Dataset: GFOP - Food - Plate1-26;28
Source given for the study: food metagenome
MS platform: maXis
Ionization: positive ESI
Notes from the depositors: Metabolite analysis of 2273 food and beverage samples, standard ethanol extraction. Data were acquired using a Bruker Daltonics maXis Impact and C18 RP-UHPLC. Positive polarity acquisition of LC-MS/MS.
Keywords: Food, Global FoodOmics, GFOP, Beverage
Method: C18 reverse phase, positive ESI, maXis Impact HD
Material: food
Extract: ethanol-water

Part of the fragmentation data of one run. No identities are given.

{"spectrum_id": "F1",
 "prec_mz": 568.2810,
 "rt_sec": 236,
 "ms2": [[141.0980, 237], [169.0926, 205], [169.1286, 996], [186.1181, 999], [197.1224, 426], [198.1191, 156], [226.1123, 523], [244.1579, 525], [328.2137, 421], [338.1243, 407], [339.1931, 266], [462.2694, 416], [462.7691, 204], [468.2312, 502]]}

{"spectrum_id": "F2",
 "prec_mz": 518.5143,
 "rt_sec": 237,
 "ms2": [[70.0644, 378], [102.0528, 149], [110.0686, 244], [120.0783, 210], [129.0986, 661], [136.0722, 473], [169.1289, 361], [217.1275, 276], [226.1484, 756], [231.1168, 312], [263.1319, 999], [264.1338, 193], [266.1537, 302], [376.1917, 140]]}

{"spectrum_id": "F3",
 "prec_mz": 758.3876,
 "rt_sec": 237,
 "ms2": [[199.1381, 106], [217.1245, 174], [245.1065, 999], [246.1109, 137], [270.1736, 104], [314.1615, 228], [316.1581, 86], [367.2224, 77], [392.1709, 95], [489.2213, 342], [490.2223, 107], [514.2866, 85], [560.2567, 153], [758.3864, 131]]}

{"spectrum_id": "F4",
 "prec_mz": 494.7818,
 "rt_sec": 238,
 "ms2": [[70.0648, 93], [129.0988, 322], [130.0466, 146], [147.0725, 463], [181.0921, 131], [209.0867, 108], [227.0966, 126], [244.1227, 999], [245.1258, 127], [337.1785, 125], [408.2495, 271], [418.2334, 107], [436.2446, 375], [437.2473, 94]]}

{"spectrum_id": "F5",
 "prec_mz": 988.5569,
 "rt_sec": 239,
 "ms2": [[244.1228, 106], [436.2444, 61], [440.2395, 78], [441.2417, 19], [521.3322, 31], [533.2942, 24], [549.3257, 156], [550.3276, 47], [553.3199, 22], [646.3763, 19], [717.4465, 29], [745.4410, 181], [746.4443, 79], [988.5568, 999]]}

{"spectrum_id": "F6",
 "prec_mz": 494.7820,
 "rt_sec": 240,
 "ms2": [[70.0651, 122], [129.0993, 366], [130.0464, 174], [147.0722, 567], [181.0920, 128], [209.0864, 168], [227.0967, 124], [244.1226, 999], [245.1254, 151], [337.1783, 144], [408.2500, 307], [418.2341, 116], [436.2442, 405], [437.2473, 110]]}

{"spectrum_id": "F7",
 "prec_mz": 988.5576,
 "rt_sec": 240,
 "ms2": [[244.1229, 128], [436.2445, 73], [440.2394, 96], [441.2437, 21], [521.3312, 33], [533.2962, 24], [549.3256, 167], [550.3296, 54], [553.3206, 26], [646.3768, 21], [717.4468, 31], [745.4424, 185], [746.4449, 80], [988.5574, 999]]}

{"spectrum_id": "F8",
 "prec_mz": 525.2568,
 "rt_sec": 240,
 "ms2": [[70.0647, 74], [72.0806, 15], [136.0720, 385], [137.0747, 30], [140.0683, 26], [166.0836, 28], [213.1148, 13], [217.1266, 19], [226.1135, 13], [235.1377, 156], [236.1408, 20], [263.1325, 999], [264.1350, 184], [426.1909, 36]]}

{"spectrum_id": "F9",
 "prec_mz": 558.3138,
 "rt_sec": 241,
 "ms2": [[70.0648, 39], [126.0515, 42], [166.0825, 16], [167.1136, 19], [171.1447, 62], [195.1076, 42], [199.1384, 43], [263.1320, 803], [264.1357, 140], [265.1383, 15], [360.1824, 999], [361.1860, 237], [362.1877, 30], [529.3105, 13]]}

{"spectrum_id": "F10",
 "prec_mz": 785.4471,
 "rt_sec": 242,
 "ms2": [[155.0771, 8], [229.1486, 47], [239.1440, 32], [256.1703, 21], [296.1635, 14], [302.1414, 8], [313.1900, 10], [512.2849, 20], [530.2863, 9], [540.2796, 17], [672.3663, 37], [673.3676, 15], [768.4231, 7], [785.4471, 999]]}

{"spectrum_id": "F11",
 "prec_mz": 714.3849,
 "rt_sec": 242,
 "ms2": [[199.1023, 208], [227.0969, 999], [244.1229, 133], [314.1271, 412], [326.1624, 530], [343.1878, 130], [404.2172, 137], [457.2537, 998], [458.2567, 230], [484.2291, 151], [544.2841, 224], [583.2942, 313], [584.2955, 142], [714.3885, 216]]}

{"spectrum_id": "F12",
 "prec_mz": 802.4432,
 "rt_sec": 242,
 "ms2": [[213.1180, 652], [214.1210, 88], [310.1324, 49], [381.2035, 111], [409.1980, 259], [410.2010, 62], [480.2693, 87], [508.2641, 338], [509.2669, 97], [607.3292, 184], [608.3353, 67], [785.4474, 999], [786.4489, 489], [787.4540, 123]]}

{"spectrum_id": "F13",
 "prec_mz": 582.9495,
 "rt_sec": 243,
 "ms2": [[70.0650, 161], [110.0691, 364], [129.0993, 227], [136.0727, 120], [169.1296, 236], [197.1237, 142], [226.1498, 285], [263.1328, 999], [264.1361, 162], [266.1546, 193], [326.1636, 132], [377.1843, 118], [395.1955, 167], [526.2320, 142]]}

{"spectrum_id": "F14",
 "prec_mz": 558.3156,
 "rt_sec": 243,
 "ms2": [[70.0653, 38], [120.0785, 11], [126.0522, 36], [166.0825, 14], [167.1147, 20], [171.1453, 65], [195.1082, 37], [199.1393, 43], [263.1326, 838], [264.1359, 146], [265.1378, 15], [360.1833, 999], [361.1867, 229], [362.1896, 27]]}

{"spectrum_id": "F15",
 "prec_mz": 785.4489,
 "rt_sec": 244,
 "ms2": [[155.0789, 12], [229.1487, 55], [239.1449, 39], [256.1710, 23], [263.1336, 13], [274.1505, 14], [296.1657, 21], [313.1905, 11], [512.2851, 22], [530.2875, 12], [540.2810, 15], [672.3672, 42], [673.3702, 21], [785.4488, 999]]}

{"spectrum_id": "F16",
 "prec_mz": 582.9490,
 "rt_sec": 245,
 "ms2": [[70.0652, 198], [110.0692, 427], [129.0988, 241], [136.0726, 129], [169.1294, 267], [197.1236, 156], [226.1494, 307], [263.1324, 999], [264.1359, 157], [266.1540, 194], [326.1635, 145], [395.1949, 145], [526.2311, 145], [580.2903, 134]]}

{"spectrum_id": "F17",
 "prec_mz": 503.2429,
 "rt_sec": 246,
 "ms2": [[70.0646, 161], [120.0782, 105], [133.0566, 127], [136.0729, 228], [155.0775, 109], [183.1453, 104], [213.0809, 271], [217.1271, 262], [230.1078, 999], [231.1089, 133], [233.1230, 133], [245.1220, 176], [261.1168, 167], [403.1888, 146]]}

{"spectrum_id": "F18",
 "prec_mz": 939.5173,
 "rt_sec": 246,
 "ms2": [[229.1498, 12], [410.2401, 23], [467.2585, 5], [826.4352, 13], [827.4373, 6], [922.4965, 8], [923.4933, 5], [939.5174, 999]]}

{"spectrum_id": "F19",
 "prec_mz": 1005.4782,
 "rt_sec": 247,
 "ms2": [[230.1077, 280], [231.1098, 33], [261.1179, 38], [341.2099, 42], [440.2385, 51], [497.2599, 54], [509.2272, 51], [566.2456, 32], [598.3054, 60], [613.3226, 46], [748.3830, 86], [776.3782, 205], [777.3797, 114], [1005.4786, 999]]}

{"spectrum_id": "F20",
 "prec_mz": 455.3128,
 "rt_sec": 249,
 "ms2": [[70.0651, 98], [86.0953, 141], [183.1450, 36], [199.1758, 115], [200.1799, 15], [211.1389, 16], [227.1709, 26], [229.1494, 999], [230.1525, 145], [231.1556, 12], [342.2303, 22]]}

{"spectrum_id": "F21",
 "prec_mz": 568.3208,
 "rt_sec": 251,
 "ms2": [[70.0649, 108], [116.0676, 73], [127.0835, 47], [155.0779, 118], [169.1294, 999], [170.1326, 118], [197.1236, 513], [198.1268, 63], [310.2043, 70], [336.1942, 44], [367.2258, 50], [393.2146, 59], [410.2407, 48], [568.3208, 132]]}

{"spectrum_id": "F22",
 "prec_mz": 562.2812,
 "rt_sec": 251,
 "ms2": [[70.0651, 99], [120.0781, 218], [129.0993, 96], [166.0825, 98], [169.1297, 80], [217.1284, 107], [226.1496, 238], [263.1326, 999], [264.1357, 173], [326.1633, 124], [373.2145, 136], [389.2094, 99], [536.2739, 257], [537.2770, 92]]}

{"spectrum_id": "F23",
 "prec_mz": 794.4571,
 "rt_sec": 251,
 "ms2": [[226.1125, 117], [340.1533, 277], [453.2347, 740], [454.2368, 186], [538.3206, 336], [539.3231, 103], [549.2900, 113], [566.3166, 853], [567.3170, 293], [651.4053, 152], [662.3706, 100], [679.3977, 690], [680.3994, 252], [794.4575, 999]]}

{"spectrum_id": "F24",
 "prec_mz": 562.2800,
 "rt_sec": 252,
 "ms2": [[70.0648, 151], [120.0779, 300], [129.0989, 132], [166.0822, 109], [169.1292, 105], [217.1280, 125], [226.1491, 297], [263.1321, 999], [264.1354, 177], [326.1624, 140], [373.2139, 156], [389.2086, 124], [536.2733, 279], [537.2759, 96]]}

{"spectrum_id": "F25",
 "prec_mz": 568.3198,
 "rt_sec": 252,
 "ms2": [[70.0649, 110], [116.0680, 71], [155.0775, 121], [169.1293, 999], [170.1326, 115], [197.1232, 498], [198.1271, 60], [310.2039, 59], [336.1951, 45], [367.2249, 43], [393.2148, 58], [410.2406, 49], [556.2745, 43], [568.3195, 111]]}

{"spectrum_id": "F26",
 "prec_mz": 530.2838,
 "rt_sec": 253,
 "ms2": [[70.0649, 63], [120.0779, 73], [127.0833, 277], [155.0774, 471], [156.0804, 42], [183.1448, 35], [217.1280, 79], [229.1485, 999], [230.1518, 137], [245.1217, 33], [274.1476, 31], [284.1314, 76], [302.1422, 59], [376.2125, 37]]}

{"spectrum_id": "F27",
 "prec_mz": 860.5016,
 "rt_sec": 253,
 "ms2": [[197.1236, 44], [337.1782, 52], [408.2497, 64], [436.2447, 199], [437.2473, 50], [450.2606, 54], [521.3312, 95], [533.2953, 44], [549.3254, 453], [550.3281, 140], [717.4494, 43], [745.4414, 293], [746.4442, 133], [860.5016, 999]]}

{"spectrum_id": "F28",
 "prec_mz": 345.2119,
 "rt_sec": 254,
 "ms2": [[70.0647, 184], [86.0951, 47], [110.0687, 999], [111.0722, 57], [138.0625, 48], [178.1288, 397], [183.1443, 55], [206.1240, 73], [223.1497, 796], [224.1533, 91], [229.1486, 168], [251.1438, 465], [252.1474, 57], [330.1858, 63]]}

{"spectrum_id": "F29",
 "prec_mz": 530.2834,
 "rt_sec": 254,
 "ms2": [[70.0648, 123], [120.0775, 128], [127.0836, 293], [155.0775, 471], [175.1156, 72], [199.1031, 59], [217.1278, 268], [227.0968, 112], [229.1486, 999], [230.1506, 131], [245.1222, 85], [284.1317, 79], [324.1727, 77], [326.1628, 64]]}

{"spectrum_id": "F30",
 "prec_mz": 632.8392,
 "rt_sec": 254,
 "ms2": [[116.0684, 429], [155.0769, 305], [169.1291, 588], [181.0929, 537], [197.1223, 472], [199.1020, 891], [209.0863, 999], [217.1280, 594], [227.0969, 658], [280.1590, 694], [308.1524, 430], [326.1622, 498], [393.2378, 469], [410.2427, 307]]}

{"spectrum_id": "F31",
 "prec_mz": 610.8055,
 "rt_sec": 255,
 "ms2": [[70.0648, 164], [120.0780, 114], [129.0993, 123], [166.0821, 124], [169.1294, 104], [197.1236, 95], [217.1277, 677], [218.1311, 103], [226.1493, 402], [245.1219, 248], [263.1321, 999], [264.1353, 181], [326.1630, 180], [389.2089, 213]]}

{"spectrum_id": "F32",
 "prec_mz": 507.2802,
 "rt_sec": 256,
 "ms2": [[86.0945, 65], [112.0848, 85], [115.0842, 66], [120.0787, 47], [158.1134, 609], [159.1155, 51], [175.1144, 123], [186.1077, 183], [305.1532, 260], [306.1544, 44], [342.2043, 94], [360.2152, 856], [361.2174, 187], [507.2797, 999]]}

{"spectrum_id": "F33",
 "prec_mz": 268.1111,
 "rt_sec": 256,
 "ms2": [[85.0270, 123], [96.0786, 123], [110.0936, 145], [136.0698, 57], [138.0875, 999], [139.0923, 75], [151.0348, 420], [164.0662, 276], [180.0974, 68], [182.0769, 644], [184.0926, 196], [222.1074, 815], [223.1095, 77], [268.1111, 247]]}

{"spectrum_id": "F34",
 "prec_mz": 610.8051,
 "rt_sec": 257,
 "ms2": [[70.0648, 178], [120.0779, 120], [129.0989, 146], [166.0818, 121], [169.1290, 118], [197.1238, 114], [217.1277, 667], [218.1307, 102], [226.1490, 421], [245.1216, 245], [263.1320, 999], [264.1356, 170], [326.1626, 178], [389.2083, 220]]}

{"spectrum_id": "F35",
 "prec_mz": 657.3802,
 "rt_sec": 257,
 "ms2": [[169.1291, 20], [171.1449, 57], [195.1080, 23], [197.1232, 38], [199.1389, 125], [263.1322, 343], [264.1353, 61], [298.2045, 28], [360.1826, 999], [361.1857, 239], [362.1880, 26], [395.2553, 23], [459.2487, 52], [657.3804, 25]]}

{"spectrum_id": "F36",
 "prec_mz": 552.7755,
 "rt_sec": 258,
 "ms2": [[70.0651, 95], [133.0577, 85], [136.0720, 299], [183.1448, 110], [213.0814, 146], [217.1289, 196], [230.1073, 999], [231.1102, 136], [235.1376, 168], [245.1223, 162], [263.1317, 71], [346.1675, 118], [403.1873, 150], [500.2379, 88]]}

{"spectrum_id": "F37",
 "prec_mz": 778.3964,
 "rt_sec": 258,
 "ms2": [[136.0721, 805], [169.1285, 237], [181.0924, 486], [197.1234, 190], [258.1025, 150], [275.0953, 189], [292.1215, 999], [293.1243, 172], [421.1610, 571], [422.1642, 118], [568.3208, 264], [568.8217, 229], [769.4149, 225], [778.3951, 491]]}

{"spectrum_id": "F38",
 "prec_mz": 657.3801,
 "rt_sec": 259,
 "ms2": [[169.1293, 26], [171.1448, 68], [195.1080, 27], [197.1235, 43], [199.1390, 144], [263.1321, 424], [264.1352, 72], [298.2050, 26], [360.1825, 999], [361.1855, 236], [362.1878, 26], [395.2551, 25], [459.2487, 45], [657.3802, 21]]}

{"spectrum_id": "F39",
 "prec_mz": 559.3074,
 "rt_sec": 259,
 "ms2": [[72.0805, 132], [86.0951, 387], [185.1599, 999], [200.1338, 134], [213.1546, 325], [216.0916, 155], [228.1280, 206], [244.0861, 444], [305.1525, 144], [322.1786, 250], [358.1268, 269], [435.2600, 248], [471.2085, 125], [548.3412, 174]]}

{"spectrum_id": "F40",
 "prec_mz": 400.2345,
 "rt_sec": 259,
 "ms2": [[70.0651, 357], [112.0847, 240], [127.0845, 104], [142.0943, 340], [155.0766, 146], [157.1057, 127], [169.1031, 359], [183.1442, 183], [186.1273, 109], [197.0986, 338], [214.1245, 999], [217.1277, 188], [226.1124, 120], [311.1755, 260]]}

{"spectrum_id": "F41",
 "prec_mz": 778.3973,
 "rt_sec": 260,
 "ms2": [[129.0979, 195], [136.0726, 948], [169.1299, 313], [181.0919, 498], [197.1246, 241], [258.1013, 266], [277.1472, 201], [292.1217, 999], [421.1613, 488], [534.2417, 192], [568.3174, 272], [568.8238, 215], [769.4200, 236], [778.3973, 473]]}

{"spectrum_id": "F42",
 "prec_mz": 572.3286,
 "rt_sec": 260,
 "ms2": [[70.0648, 81], [169.1288, 290], [197.1228, 275], [200.1336, 361], [217.1272, 182], [228.1278, 218], [229.1476, 306], [245.1214, 174], [279.1626, 149], [376.2127, 337], [377.2159, 83], [473.2628, 999], [474.2659, 302], [572.3279, 132]]}

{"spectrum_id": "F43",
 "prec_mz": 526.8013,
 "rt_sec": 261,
 "ms2": [[70.0654, 125], [86.0947, 91], [129.0995, 63], [136.0720, 56], [155.0771, 101], [169.1291, 64], [229.1483, 999], [230.1502, 122], [240.1527, 72], [313.6842, 94], [336.1935, 59], [410.2363, 67], [441.7495, 57], [523.3217, 60]]}

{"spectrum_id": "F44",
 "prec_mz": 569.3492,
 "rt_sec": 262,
 "ms2": [[70.0647, 49], [86.0948, 57], [155.1134, 74], [169.1286, 48], [183.1074, 81], [200.1335, 999], [201.1364, 112], [228.1273, 547], [229.1475, 812], [230.1505, 109], [341.2082, 143], [342.2260, 94], [376.2120, 63], [473.2619, 172]]}

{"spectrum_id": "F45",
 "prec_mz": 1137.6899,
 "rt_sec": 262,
 "ms2": [[200.1333, 81], [228.1274, 357], [229.1474, 999], [230.1507, 122], [313.2139, 50], [341.2081, 633], [342.2239, 256], [343.2294, 45], [473.2617, 65], [569.3488, 645], [570.3518, 203], [571.3546, 43], [572.3276, 231], [573.3309, 61]]}

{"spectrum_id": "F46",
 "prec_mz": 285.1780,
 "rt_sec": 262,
 "ms2": [[70.0652, 258], [86.0951, 495], [120.0769, 250], [138.0874, 69], [141.0979, 402], [155.1133, 458], [166.0806, 182], [169.1273, 85], [183.1068, 176], [200.1335, 999], [201.1368, 81], [228.1271, 170], [229.1483, 77], [279.1607, 159]]}

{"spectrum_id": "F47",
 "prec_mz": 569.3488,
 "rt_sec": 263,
 "ms2": [[169.1285, 102], [183.1072, 82], [197.1224, 97], [200.1333, 999], [201.1362, 111], [217.1268, 77], [228.1272, 494], [229.1472, 744], [230.1506, 99], [245.1210, 70], [341.2081, 118], [342.2261, 79], [376.2118, 124], [473.2618, 337]]}

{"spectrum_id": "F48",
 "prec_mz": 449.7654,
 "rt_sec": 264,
 "ms2": [[70.0645, 404], [132.0982, 204], [155.0775, 243], [183.1437, 425], [239.1429, 801], [240.1490, 362], [242.1169, 186], [256.1686, 396], [265.1574, 999], [296.1626, 263], [313.1886, 545], [313.6828, 457], [314.1862, 259], [327.6794, 247]]}

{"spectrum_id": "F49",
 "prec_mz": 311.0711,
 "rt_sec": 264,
 "ms2": [[92.0473, 174], [108.0413, 361], [127.0463, 35], [141.0489, 44], [154.0564, 109], [155.0641, 87], [156.0065, 417], [156.0720, 999], [157.0744, 67], [173.0529, 86], [218.0160, 82], [230.0728, 50], [245.0955, 130], [311.0710, 201]]}

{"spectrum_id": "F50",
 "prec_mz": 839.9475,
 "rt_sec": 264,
 "ms2": [[129.0974, 548], [197.1229, 542], [226.1481, 563], [227.0956, 514], [230.1068, 999], [284.1609, 557], [296.1872, 790], [331.1514, 898], [395.2521, 431], [428.2002, 372], [509.3031, 638], [583.3045, 664], [626.3349, 416], [725.3969, 563]]}

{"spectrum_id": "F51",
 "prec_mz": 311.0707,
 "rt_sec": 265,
 "ms2": [[92.0470, 173], [108.0413, 370], [127.0467, 39], [141.0481, 40], [154.0564, 124], [155.0630, 84], [156.0063, 400], [156.0717, 999], [157.0745, 59], [173.0523, 85], [218.0160, 80], [230.0733, 49], [245.0947, 138], [311.0700, 177]]}

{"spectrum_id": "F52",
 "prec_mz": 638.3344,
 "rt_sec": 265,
 "ms2": [[70.0648, 36], [136.0713, 254], [137.0742, 24], [185.1589, 207], [186.1629, 25], [213.1529, 198], [214.1563, 26], [233.1207, 52], [261.1144, 61], [263.1306, 999], [264.1335, 174], [376.2114, 27], [426.1894, 215], [427.1912, 57]]}

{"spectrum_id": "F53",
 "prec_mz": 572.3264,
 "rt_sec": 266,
 "ms2": [[70.0648, 112], [169.1285, 332], [185.1588, 290], [197.1219, 317], [200.1334, 174], [217.1274, 205], [229.1473, 682], [245.1208, 197], [279.1609, 136], [360.1794, 119], [376.2105, 353], [473.2610, 999], [474.2636, 288], [572.3269, 132]]}

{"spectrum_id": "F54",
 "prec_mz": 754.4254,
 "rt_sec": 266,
 "ms2": [[169.1282, 62], [197.1222, 173], [263.1306, 175], [296.1874, 328], [297.1906, 55], [360.1805, 999], [361.1833, 227], [367.2590, 55], [393.2372, 31], [395.2530, 155], [396.2560, 36], [459.2458, 47], [492.3028, 58], [754.4258, 226]]}

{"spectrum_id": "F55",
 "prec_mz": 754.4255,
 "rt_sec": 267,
 "ms2": [[169.1280, 73], [197.1220, 199], [263.1303, 201], [296.1871, 355], [297.1902, 61], [360.1801, 999], [361.1832, 229], [367.2589, 57], [393.2372, 37], [395.2525, 151], [396.2555, 37], [459.2451, 43], [492.3022, 59], [754.4255, 197]]}

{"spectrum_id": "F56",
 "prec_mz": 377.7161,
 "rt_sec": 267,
 "ms2": [[70.0645, 192], [169.1280, 790], [170.1310, 78], [171.1427, 42], [184.1328, 73], [195.1063, 42], [197.1221, 999], [198.1251, 118], [263.1305, 134], [294.1715, 75], [296.1871, 569], [297.1905, 94], [365.2405, 26], [367.2588, 59]]}

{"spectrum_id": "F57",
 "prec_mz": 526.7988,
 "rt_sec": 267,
 "ms2": [[70.0643, 289], [127.0825, 252], [155.0764, 499], [183.1433, 766], [211.1369, 275], [342.1923, 783], [342.6932, 358], [356.1885, 289], [390.7170, 682], [391.2180, 396], [404.7138, 999], [405.2144, 534], [410.2377, 410], [467.2569, 323]]}

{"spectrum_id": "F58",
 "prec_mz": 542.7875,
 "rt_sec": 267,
 "ms2": [[70.0646, 80], [119.0779, 112], [169.1279, 220], [197.1217, 352], [230.1061, 366], [263.1305, 999], [264.1334, 191], [296.1872, 275], [298.1660, 133], [331.1506, 160], [360.1798, 825], [361.1835, 202], [397.2309, 97], [527.2656, 73]]}

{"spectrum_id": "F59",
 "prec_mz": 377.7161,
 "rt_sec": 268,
 "ms2": [[70.0643, 172], [169.1279, 709], [170.1316, 69], [171.1438, 34], [184.1327, 62], [195.1056, 36], [197.1221, 999], [198.1250, 107], [263.1298, 108], [294.1718, 66], [296.1869, 511], [297.1905, 85], [365.2430, 27], [367.2593, 53]]}

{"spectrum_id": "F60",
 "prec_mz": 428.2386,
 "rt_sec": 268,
 "ms2": [[70.0644, 305], [169.1283, 378], [171.1069, 387], [197.1221, 537], [199.1011, 570], [263.1307, 538], [280.1552, 204], [296.1870, 395], [298.1659, 999], [299.1690, 213], [360.1820, 158], [369.2374, 199], [397.2318, 715], [398.2346, 167]]}

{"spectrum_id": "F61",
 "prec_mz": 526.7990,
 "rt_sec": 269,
 "ms2": [[70.0640, 349], [127.0826, 340], [155.0768, 539], [183.1432, 915], [211.1363, 300], [313.6802, 258], [342.1925, 741], [342.6937, 353], [390.7176, 736], [391.2174, 417], [404.7134, 999], [405.2141, 549], [410.2376, 423], [467.2576, 330]]}

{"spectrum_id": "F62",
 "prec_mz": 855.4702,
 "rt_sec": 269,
 "ms2": [[263.1305, 132], [296.1868, 60], [298.1667, 175], [360.1802, 999], [361.1833, 223], [369.2377, 58], [397.2318, 364], [398.2347, 83], [459.2456, 61], [468.3028, 69], [478.2876, 50], [496.2968, 413], [497.3006, 117], [855.4697, 258]]}

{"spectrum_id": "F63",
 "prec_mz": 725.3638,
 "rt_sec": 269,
 "ms2": [[129.0982, 142], [136.0715, 172], [173.1226, 167], [201.1168, 584], [202.1191, 68], [233.1210, 46], [263.1302, 999], [264.1327, 140], [279.1246, 95], [300.1818, 567], [301.1847, 79], [426.1882, 222], [427.1913, 69], [463.2391, 100]]}

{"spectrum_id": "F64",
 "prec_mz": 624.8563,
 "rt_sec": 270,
 "ms2": [[70.0643, 60], [155.0766, 44], [169.1281, 759], [170.1310, 88], [197.1219, 506], [198.1254, 66], [229.1471, 329], [310.2028, 66], [367.2212, 42], [477.9736, 41], [539.9882, 101], [622.0080, 999], [623.0117, 169], [624.8553, 182]]}

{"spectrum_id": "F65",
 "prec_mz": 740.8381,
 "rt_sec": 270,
 "ms2": [[129.0982, 168], [166.0812, 85], [185.0860, 132], [217.1264, 257], [226.1473, 198], [233.0881, 215], [245.1202, 148], [261.0816, 91], [263.1301, 999], [264.1326, 168], [389.2071, 84], [610.8005, 95], [611.3036, 81], [714.3585, 129]]}

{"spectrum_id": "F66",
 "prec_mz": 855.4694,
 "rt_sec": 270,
 "ms2": [[263.1298, 124], [296.1870, 60], [298.1667, 165], [360.1803, 999], [361.1832, 219], [369.2381, 54], [397.2319, 358], [398.2343, 79], [459.2456, 56], [468.3021, 69], [478.2865, 56], [496.2964, 417], [497.3007, 114], [855.4689, 235]]}

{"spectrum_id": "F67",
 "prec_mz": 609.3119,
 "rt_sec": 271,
 "ms2": [[70.0643, 66], [129.0984, 103], [136.0708, 220], [183.1425, 85], [185.1596, 165], [213.0800, 147], [213.1533, 114], [217.1269, 77], [230.1057, 999], [231.1091, 106], [245.1206, 97], [346.1654, 94], [403.1845, 108], [585.3182, 98]]}

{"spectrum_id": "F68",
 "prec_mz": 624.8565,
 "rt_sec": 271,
 "ms2": [[70.0644, 113], [155.0765, 59], [169.1280, 999], [170.1313, 107], [197.1220, 591], [198.1252, 71], [229.1471, 446], [230.1499, 62], [310.2022, 101], [367.2225, 65], [393.2114, 50], [622.0087, 260], [623.0118, 46], [624.8559, 259]]}

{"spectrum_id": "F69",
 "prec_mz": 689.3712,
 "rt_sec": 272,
 "ms2": [[116.0667, 147], [169.1278, 882], [197.1224, 294], [199.1012, 219], [209.0853, 250], [227.0949, 193], [229.1472, 999], [280.1562, 221], [326.1602, 151], [338.1228, 496], [393.2360, 177], [409.1949, 358], [437.1892, 455], [689.3769, 293]]}

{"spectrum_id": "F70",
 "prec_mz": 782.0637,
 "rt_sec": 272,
 "ms2": [[84.0790, 187], [86.0948, 117], [129.0982, 999], [136.0716, 250], [159.0868, 228], [226.1118, 145], [230.1421, 214], [239.1419, 91], [261.1145, 92], [343.2223, 107], [405.7162, 356], [406.2182, 209], [550.3169, 117], [713.3731, 203]]}

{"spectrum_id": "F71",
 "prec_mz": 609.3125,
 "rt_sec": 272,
 "ms2": [[86.0941, 295], [120.0764, 148], [129.0984, 335], [136.0708, 326], [159.0851, 169], [185.1592, 999], [213.1525, 402], [228.1250, 169], [230.1052, 485], [244.0840, 276], [357.1696, 129], [358.1208, 161], [421.2413, 327], [534.3220, 322]]}

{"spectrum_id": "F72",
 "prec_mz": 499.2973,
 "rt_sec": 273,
 "ms2": [[70.0644, 335], [86.0945, 549], [183.1434, 524], [231.1626, 621], [239.1423, 685], [240.1490, 307], [256.1683, 337], [265.1574, 999], [296.1624, 280], [313.1883, 377], [313.6824, 648], [314.1844, 333], [327.6796, 765], [328.1810, 355]]}

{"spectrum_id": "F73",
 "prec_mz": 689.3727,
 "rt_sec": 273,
 "ms2": [[70.0645, 154], [116.0671, 170], [169.1284, 999], [197.1219, 368], [199.1010, 205], [209.0851, 230], [227.0955, 164], [229.1474, 932], [280.1567, 234], [338.1238, 571], [393.2351, 179], [409.1946, 410], [437.1894, 497], [689.3753, 239]]}

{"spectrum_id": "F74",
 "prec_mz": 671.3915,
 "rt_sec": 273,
 "ms2": [[120.0772, 40], [171.1436, 28], [195.1069, 30], [199.1376, 30], [217.1271, 61], [245.1208, 84], [279.1618, 68], [342.1699, 39], [360.1801, 57], [376.2119, 197], [377.2140, 42], [473.2611, 999], [474.2644, 289], [475.2682, 42]]}

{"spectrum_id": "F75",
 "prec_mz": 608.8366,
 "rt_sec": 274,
 "ms2": [[86.0947, 290], [120.0766, 325], [129.0982, 496], [136.0711, 206], [185.1591, 999], [213.1532, 350], [216.0921, 243], [228.1277, 186], [244.0851, 480], [263.1291, 227], [265.1464, 144], [360.1802, 178], [421.2417, 381], [534.3237, 361]]}

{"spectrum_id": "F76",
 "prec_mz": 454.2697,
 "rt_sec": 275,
 "ms2": [[70.0646, 172], [86.0947, 161], [183.1432, 158], [198.1176, 124], [211.1376, 133], [226.1112, 520], [229.1471, 999], [230.1503, 144], [243.1010, 177], [339.1912, 164], [340.1506, 731], [341.1533, 140], [408.2112, 151], [425.2373, 243]]}

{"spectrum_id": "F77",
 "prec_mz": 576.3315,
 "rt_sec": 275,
 "ms2": [[86.0947, 189], [155.0765, 202], [183.1434, 318], [211.1374, 195], [231.1630, 445], [342.1924, 335], [356.1894, 187], [390.7170, 519], [391.2185, 243], [404.7141, 999], [405.2155, 533], [410.2387, 188], [447.2574, 242], [461.2542, 204]]}

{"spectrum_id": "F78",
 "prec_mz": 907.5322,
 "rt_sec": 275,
 "ms2": [[340.1511, 102], [425.2377, 59], [453.2317, 345], [454.2340, 84], [538.3180, 181], [539.3203, 55], [549.2862, 62], [566.3123, 519], [567.3147, 164], [651.3988, 113], [662.3669, 74], [679.3926, 606], [680.3955, 243], [907.5331, 999]]}

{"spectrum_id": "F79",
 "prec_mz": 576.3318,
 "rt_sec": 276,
 "ms2": [[86.0947, 244], [155.0768, 234], [183.1435, 359], [211.1375, 195], [231.1628, 463], [342.1922, 405], [342.6937, 178], [390.7172, 524], [391.2188, 251], [404.7140, 999], [405.2154, 509], [410.2374, 211], [447.2568, 239], [461.2547, 191]]}

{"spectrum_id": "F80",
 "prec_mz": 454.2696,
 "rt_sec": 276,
 "ms2": [[70.0645, 208], [86.0945, 173], [183.1434, 183], [198.1179, 150], [211.1371, 144], [226.1116, 581], [229.1474, 999], [230.1499, 156], [243.1004, 191], [312.1568, 134], [339.1917, 156], [340.1508, 801], [341.1532, 164], [425.2381, 268]]}

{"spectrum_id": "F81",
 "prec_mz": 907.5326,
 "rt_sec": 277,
 "ms2": [[229.1472, 69], [340.1509, 128], [425.2370, 78], [453.2312, 428], [454.2340, 106], [538.3179, 221], [549.2852, 71], [566.3117, 613], [567.3145, 196], [651.3982, 129], [662.3660, 86], [679.3920, 697], [680.3949, 274], [907.5319, 999]]}

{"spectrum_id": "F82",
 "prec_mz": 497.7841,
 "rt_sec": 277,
 "ms2": [[70.0645, 122], [86.0944, 131], [173.1228, 539], [198.1173, 167], [226.1111, 664], [229.1471, 974], [230.1497, 141], [243.1008, 126], [312.1566, 96], [340.1504, 999], [341.1528, 183], [425.2368, 224], [453.2315, 388], [454.2335, 96]]}

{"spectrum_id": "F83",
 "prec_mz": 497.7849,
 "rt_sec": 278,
 "ms2": [[70.0646, 126], [86.0949, 145], [173.1230, 527], [198.1174, 163], [226.1115, 690], [229.1474, 962], [230.1504, 148], [243.1011, 121], [312.1575, 96], [340.1510, 999], [341.1532, 194], [425.2369, 211], [453.2316, 366], [454.2344, 96]]}

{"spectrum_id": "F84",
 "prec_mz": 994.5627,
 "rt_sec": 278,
 "ms2": [[340.1512, 385], [453.2319, 616], [566.3125, 655], [567.3152, 208], [635.3317, 335], [636.3235, 215], [653.3416, 722], [654.3443, 265], [748.4123, 393], [749.4036, 327], [766.4222, 999], [767.4255, 449], [794.4530, 430], [994.5631, 914]]}

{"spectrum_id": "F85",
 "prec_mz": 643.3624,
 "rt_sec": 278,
 "ms2": [[127.0826, 211], [155.0766, 491], [183.1437, 683], [211.1374, 536], [245.1147, 86], [245.1785, 142], [284.1305, 214], [302.1410, 157], [342.2283, 999], [343.2310, 211], [399.1909, 173], [484.2766, 91], [512.2710, 98], [643.3608, 194]]}

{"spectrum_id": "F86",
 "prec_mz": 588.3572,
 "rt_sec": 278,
 "ms2": [[86.0948, 140], [120.0770, 232], [183.1434, 485], [211.1373, 490], [217.1269, 589], [231.1633, 182], [245.1204, 999], [246.1237, 164], [324.2180, 274], [358.2015, 487], [359.2037, 137], [441.2941, 220], [471.2811, 247], [588.3564, 412]]}

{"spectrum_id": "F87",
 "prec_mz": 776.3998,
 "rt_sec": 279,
 "ms2": [[230.1063, 192], [245.1056, 999], [246.1090, 127], [296.1877, 158], [331.1512, 147], [342.1708, 98], [395.2534, 94], [455.2514, 143], [583.3060, 403], [584.3089, 145], [626.3313, 130], [707.3862, 130], [725.3965, 282], [726.3989, 116]]}

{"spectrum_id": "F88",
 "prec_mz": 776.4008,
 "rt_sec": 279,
 "ms2": [[197.1228, 102], [230.1064, 210], [245.1060, 999], [246.1087, 134], [296.1878, 175], [331.1513, 154], [342.1714, 114], [455.2518, 149], [583.3067, 400], [584.3090, 144], [626.3326, 129], [707.3878, 128], [725.3970, 234], [726.4009, 104]]}

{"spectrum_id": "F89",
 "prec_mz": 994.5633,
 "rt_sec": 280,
 "ms2": [[340.1513, 423], [453.2324, 662], [566.3128, 682], [635.3325, 343], [636.3231, 223], [653.3422, 736], [654.3457, 276], [698.3659, 453], [748.4132, 391], [749.4051, 331], [766.4230, 999], [767.4256, 431], [794.4531, 398], [994.5640, 862]]}

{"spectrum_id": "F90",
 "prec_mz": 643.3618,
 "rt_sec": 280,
 "ms2": [[84.0794, 244], [86.0946, 248], [120.0781, 260], [127.0824, 339], [129.0985, 856], [136.0713, 486], [155.0766, 697], [159.0867, 284], [183.1435, 953], [211.1377, 725], [270.1735, 244], [284.1312, 303], [298.1694, 267], [342.2277, 999]]}

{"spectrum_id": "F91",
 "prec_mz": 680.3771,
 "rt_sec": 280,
 "ms2": [[86.0949, 161], [226.0747, 51], [228.1272, 97], [229.1474, 999], [230.1510, 143], [294.1369, 60], [311.1617, 355], [312.1643, 70], [339.1560, 358], [340.1582, 72], [341.2077, 87], [342.2266, 55], [424.2432, 51], [452.2372, 78]]}
